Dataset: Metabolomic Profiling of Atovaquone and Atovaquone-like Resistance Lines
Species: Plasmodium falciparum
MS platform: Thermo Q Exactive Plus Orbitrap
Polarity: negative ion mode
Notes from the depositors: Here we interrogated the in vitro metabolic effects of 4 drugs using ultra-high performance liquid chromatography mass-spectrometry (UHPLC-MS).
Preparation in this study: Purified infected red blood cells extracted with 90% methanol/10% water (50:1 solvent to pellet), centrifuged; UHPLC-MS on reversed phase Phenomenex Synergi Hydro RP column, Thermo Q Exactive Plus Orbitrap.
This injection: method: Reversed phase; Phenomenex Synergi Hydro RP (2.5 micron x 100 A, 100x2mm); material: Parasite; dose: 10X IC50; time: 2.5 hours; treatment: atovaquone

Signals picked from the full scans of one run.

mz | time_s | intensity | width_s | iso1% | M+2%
391.274 | 1274 | 1.7e5 | 8 | 19 | 32
483.273 | 1274 | 1.3e5 | 6 | 24 | -
381.232 | 1276 | 1.8e5 | 6 | 18 | -
342.265 | 1278 | 9.3e4 | 6 | - | -
810.530 | 1278 | 4.3e5 | 94 | - | -
455.386 | 1278 | 2.3e5 | 29 | - | -
485.433 | 1278 | 1.2e5 | 19 | 29 | -
493.400 | 1279 | 2.2e5 | 7 | - | -
523.379 | 1280 | 2.2e5 | 7 | 26 | 19
271.228 | 1280 | 1.6e5 | 7 | 19 | -
877.771 | 1280 | 1.1e5 | 5 | 62 | 19
254.249 | 1281 | 6.1e5 | 7 | 16 | -
488.412 | 1281 | 4.5e5 | 7 | - | -
509.394 | 1281 | 3.9e5 | 7 | 26 | 5
855.789 | 1281 | 2.8e5 | 5 | 51 | 16
748.523 | 1281 | 2.2e5 | 55 | - | -
531.423 | 1281 | 9.7e4 | 7 | - | -
346.241 | 1283 | 9.9e4 | 6 | 18 | -
286.239 | 1283 | 1.4e5 | 12 | 20 | -
522.284 | 1284 | 1.1e5 | 6 | 25 | -
281.249 | 1286 | 4.0e5 | 11 | 19 | -
354.265 | 1286 | 2.6e5 | 9 | 21 | -
495.379 | 1286 | 1.9e5 | 6 | 27 | -
475.393 | 1287 | 6.4e5 | 7 | 26 | 15
518.403 | 1287 | 4.3e5 | 7 | - | -
483.381 | 1287 | 3.5e5 | 7 | 26 | -
474.397 | 1287 | 1.7e5 | 6 | - | -
455.422 | 1287 | 1.4e5 | 6 | 30 | -
428.313 | 1287 | 1.0e5 | 8 | 25 | -
479.384 | 1287 | 9.4e4 | 7 | 28 | -
509.363 | 1287 | 9.0e4 | 6 | 24 | -
272.223 | 1288 | 1.8e5 | 6 | 16 | -
413.303 | 1290 | 2.4e5 | 7 | 23 | -
596.574 | 1290 | 1.3e5 | 10 | 37 | -
385.344 | 1292 | 3.5e5 | 7 | 26 | -
469.402 | 1294 | 4.5e5 | 7 | 29 | 4
382.297 | 1294 | 1.9e5 | 7 | 27 | -
429.370 | 1294 | 1.4e5 | 10 | 26 | -
484.376 | 1295 | 1.4e5 | 8 | 30 | -
395.365 | 1296 | 2.0e5 | 8 | 25 | -
471.381 | 1296 | 2.7e5 | 10 | 28 | 4
339.302 | 1297 | 1.1e5 | 10 | 23 | -
411.324 | 1298 | 1.0e5 | 8 | 25 | -
415.355 | 1301 | 4.9e5 | 13 | 26 | 3
509.394 | 1302 | 4.4e5 | 7 | 29 | 4
855.789 | 1302 | 2.4e5 | 5 | 57 | 19
523.379 | 1302 | 2.1e5 | 7 | 25 | 26
568.506 | 1302 | 2.1e5 | 16 | 36 | -
547.430 | 1302 | 1.1e5 | 8 | 27 | -
254.249 | 1303 | 6.3e5 | 6 | 18 | -
488.412 | 1303 | 4.8e5 | 6 | - | -
493.400 | 1303 | 1.8e5 | 6 | 26 | -
877.771 | 1303 | 1.5e5 | 5 | 58 | 17
531.423 | 1303 | 1.3e5 | 7 | - | -
355.297 | 1304 | 2.9e5 | 9 | 21 | -
769.504 | 1304 | 1.4e5 | 32 | 46 | -
455.422 | 1306 | 1.0e5 | 7 | 27 | -
457.402 | 1310 | 4.6e5 | 8 | 27 | 4
469.402 | 1310 | 2.0e5 | 7 | 27 | -
313.079 | 1310 | 1.0e5 | 11 | - | -
455.386 | 1311 | 2.3e5 | 14 | 28 | -
441.370 | 1312 | 1.5e5 | 10 | 27 | -
526.459 | 1313 | 2.7e5 | 8 | 30 | 5
318.244 | 1314 | 1.6e5 | 7 | 22 | -
579.307 | 1315 | 1.1e5 | 7 | 35 | -
555.286 | 1315 | 1.1e5 | 7 | 33 | -
387.323 | 1316 | 1.6e5 | 13 | 23 | -
340.250 | 1316 | 9.7e4 | 7 | 21 | -
469.438 | 1318 | 1.4e5 | 7 | 31 | -
395.365 | 1319 | 1.4e5 | 9 | 27 | -
452.387 | 1319 | 9.3e4 | 8 | 28 | -
599.321 | 1321 | 1.5e5 | 7 | 28 | 7
299.202 | 1321 | 1.4e5 | 7 | 21 | -
289.219 | 1323 | 1.5e5 | 6 | 14 | 9
443.386 | 1323 | 1.3e5 | 10 | 26 | -
413.303 | 1323 | 9.5e4 | 10 | - | -
309.205 | 1323 | 9.2e4 | 6 | 19 | -
462.335 | 1326 | 9.0e4 | 7 | 29 | -
357.313 | 1327 | 1.8e5 | 11 | 21 | -
511.305 | 1327 | 1.7e5 | 6 | 24 | -
469.402 | 1327 | 2.1e5 | 7 | 27 | -
411.360 | 1327 | 1.1e5 | 9 | 25 | -
337.287 | 1329 | 9.1e4 | 15 | 23 | -
438.360 | 1329 | 9.3e4 | 9 | 26 | -
269.249 | 1330 | 9.5e4 | 10 | 18 | -
528.475 | 1331 | 1.5e5 | 9 | 31 | 5
695.313 | 1335 | 6.9e5 | 7 | 37 | 9
526.459 | 1336 | 2.3e5 | 9 | 32 | 5
